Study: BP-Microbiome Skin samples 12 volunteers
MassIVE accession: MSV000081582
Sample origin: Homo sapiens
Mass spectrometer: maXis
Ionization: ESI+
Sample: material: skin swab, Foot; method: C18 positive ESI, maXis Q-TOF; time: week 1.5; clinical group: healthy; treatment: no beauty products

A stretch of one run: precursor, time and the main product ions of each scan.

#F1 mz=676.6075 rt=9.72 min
mass = [112.865, 122.005, 164.920, 167.980, 216.923, 218.087, 218.922, 226.958, 255.235, 256.234, 256.261, 265.936, 269.247, 281.259, 283.262, 284.269, 307.143, 343.871, 346.770, 347.796, 391.478, 437.723, 487.725, 510.714, 520.700, 531.364, 564.394, 576.391, 582.646, 602.794, 607.327, 661.426, 672.629, 673.502, 674.228, 676.610]
rel = [17, 17, 24, 12, 14, 14, 13, 13, 45, 12, 20, 12, 45, 21, 100, 29, 15, 20, 14, 16, 13, 20, 14, 13, 12, 14, 19, 16, 17, 17, 13, 19, 13, 15, 23, 30]

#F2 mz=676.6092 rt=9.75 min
mass = [99.083, 175.140, 184.888, 200.946, 208.908, 216.929, 226.947, 227.199, 255.233, 256.250, 269.248, 283.265, 284.271, 285.884, 288.006, 292.218, 313.178, 314.682, 343.770, 346.792, 369.906, 371.828, 418.787, 418.824, 427.272, 435.368, 439.776, 510.799, 542.841, 543.740, 562.473, 609.430, 673.507, 674.537, 674.966, 676.611]
rel = [26, 27, 22, 23, 24, 16, 19, 19, 32, 23, 15, 100, 57, 16, 14, 16, 16, 14, 25, 19, 14, 16, 18, 15, 21, 22, 15, 16, 17, 16, 14, 14, 23, 15, 15, 36]

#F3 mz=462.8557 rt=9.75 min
mass = [85.100, 99.119, 113.136, 113.845, 127.150, 146.006, 151.094, 151.182, 158.966, 159.969, 183.216, 184.934, 190.024, 190.929, 226.950, 256.904, 265.191, 271.080, 295.958, 296.105, 298.292, 300.814, 302.817, 306.791, 326.877, 434.108]
rel = [100, 49, 36, 44, 70, 19, 41, 22, 31, 43, 38, 21, 52, 25, 67, 26, 47, 38, 4, 21, 30, 27, 27, 26, 24, 47]

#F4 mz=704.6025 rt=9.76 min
mass = [107.967, 115.075, 121.097, 134.090, 151.082, 153.129, 177.113, 177.155, 184.887, 200.861, 216.929, 219.207, 237.106, 253.220, 260.822, 267.229, 276.891, 281.245, 282.250, 284.873, 306.895, 323.285, 369.791, 392.729, 410.742, 410.846, 437.477, 439.329, 449.707, 488.765, 506.750, 518.719, 532.386, 623.482, 702.790, 704.602]
rel = [30, 40, 37, 28, 39, 27, 29, 27, 29, 35, 30, 39, 27, 41, 34, 44, 29, 100, 45, 28, 29, 30, 30, 28, 27, 32, 31, 30, 37, 28, 27, 30, 37, 30, 27, 99]

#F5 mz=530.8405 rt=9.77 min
mass = [90.976, 158.970, 164.925, 171.137, 177.116, 181.958, 184.893, 190.901, 200.861, 206.896, 217.931, 226.950, 252.873, 256.958, 283.265, 283.914, 284.273, 287.908, 288.995, 296.314, 302.803, 306.891, 308.834, 312.837, 326.011, 342.786, 346.788, 350.838, 394.769, 400.776, 405.165, 408.855, 417.222, 466.780, 496.172, 516.430]
rel = [25, 29, 21, 30, 36, 44, 33, 26, 24, 29, 34, 100, 18, 23, 33, 23, 20, 20, 29, 30, 20, 19, 20, 21, 21, 22, 27, 22, 37, 33, 34, 26, 27, 24, 21, 33]

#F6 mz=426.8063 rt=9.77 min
mass = [90.978, 101.060, 140.074, 147.017, 185.884, 189.003, 190.904, 208.914, 210.907, 226.959, 232.903, 239.992, 242.840, 252.873, 254.967, 256.958, 258.893, 285.810, 289.908, 300.865, 302.827, 310.850, 320.862, 330.296, 352.236, 369.784, 378.814, 384.250, 407.369, 409.426, 424.490, 425.274]
rel = [100, 44, 44, 42, 46, 44, 41, 36, 41, 35, 23, 35, 39, 37, 66, 33, 31, 27, 37, 47, 40, 47, 26, 5, 29, 25, 32, 33, 36, 33, 38, 53]

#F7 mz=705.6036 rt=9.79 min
mass = [87.045, 97.073, 99.080, 121.106, 149.133, 151.133, 176.125, 216.929, 219.205, 226.962, 232.888, 233.016, 252.870, 267.231, 281.248, 282.249, 284.813, 294.878, 298.856, 310.790, 324.931, 366.779, 389.278, 430.899, 446.253, 503.158, 506.302, 528.769, 533.460, 537.785, 614.707, 660.056, 660.833, 662.725, 693.420, 704.019]
rel = [41, 36, 34, 29, 37, 33, 35, 36, 36, 52, 34, 37, 37, 29, 100, 29, 36, 35, 43, 44, 37, 39, 46, 39, 29, 38, 45, 34, 34, 34, 30, 36, 37, 32, 34, 29]

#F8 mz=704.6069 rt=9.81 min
mass = [118.093, 133.083, 158.977, 185.900, 216.918, 239.199, 268.123, 270.965, 281.250, 282.242, 283.267, 315.900, 321.875, 323.868, 338.110, 362.924, 364.755, 370.786, 372.688, 383.005, 400.947, 402.007, 416.947, 420.783, 430.920, 434.838, 442.783, 468.379, 514.698, 538.694, 538.791, 569.729, 643.920, 687.153, 702.541, 704.598]
rel = [33, 31, 24, 22, 31, 35, 22, 23, 100, 22, 31, 29, 29, 26, 27, 26, 30, 26, 24, 34, 39, 23, 22, 29, 34, 27, 24, 22, 27, 26, 23, 21, 27, 22, 24, 100]

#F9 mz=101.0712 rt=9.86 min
mass = [83.087, 101.072]
rel = [18, 100]

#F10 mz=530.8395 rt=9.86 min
mass = [90.980, 106.949, 158.983, 184.888, 212.901, 226.951, 227.087, 240.856, 250.855, 256.961, 267.150, 284.813, 292.776, 294.974, 296.869, 312.960, 327.823, 328.327, 345.302, 345.387, 348.861, 362.909, 364.854, 377.191, 446.719, 463.796, 466.802, 484.810, 528.358]
rel = [31, 27, 27, 20, 22, 100, 9, 22, 17, 33, 5, 27, 24, 37, 25, 15, 25, 25, 33, 10, 18, 30, 22, 15, 31, 25, 20, 29, 31]

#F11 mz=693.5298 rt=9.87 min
mass = [85.098, 101.098, 116.109, 117.092, 173.151, 185.147, 190.896, 203.074, 226.952, 233.171, 243.173, 252.880, 255.233, 261.205, 271.201, 283.263, 307.249, 316.823, 320.866, 330.235, 346.784, 349.217, 349.262, 352.901, 369.364, 389.220, 454.836, 570.883, 621.419, 624.756, 679.460, 685.528, 687.747, 691.154, 691.506, 693.529]
rel = [47, 60, 53, 57, 57, 99, 46, 59, 71, 73, 83, 47, 50, 51, 66, 46, 53, 60, 47, 50, 50, 48, 73, 79, 50, 51, 58, 51, 48, 54, 56, 50, 65, 73, 51, 100]

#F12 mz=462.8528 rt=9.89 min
mass = [99.114, 101.000, 127.148, 158.961, 184.918, 192.901, 226.915, 226.952, 228.928, 257.964, 258.008, 284.837, 294.933, 297.163, 297.863, 303.825, 326.891, 327.866, 349.909, 387.121, 392.837, 397.230, 418.869, 421.343, 460.757, 461.274]
rel = [45, 26, 19, 21, 18, 6, 10, 100, 22, 16, 24, 20, 15, 19, 17, 12, 19, 16, 19, 20, 23, 18, 18, 6, 15, 14]
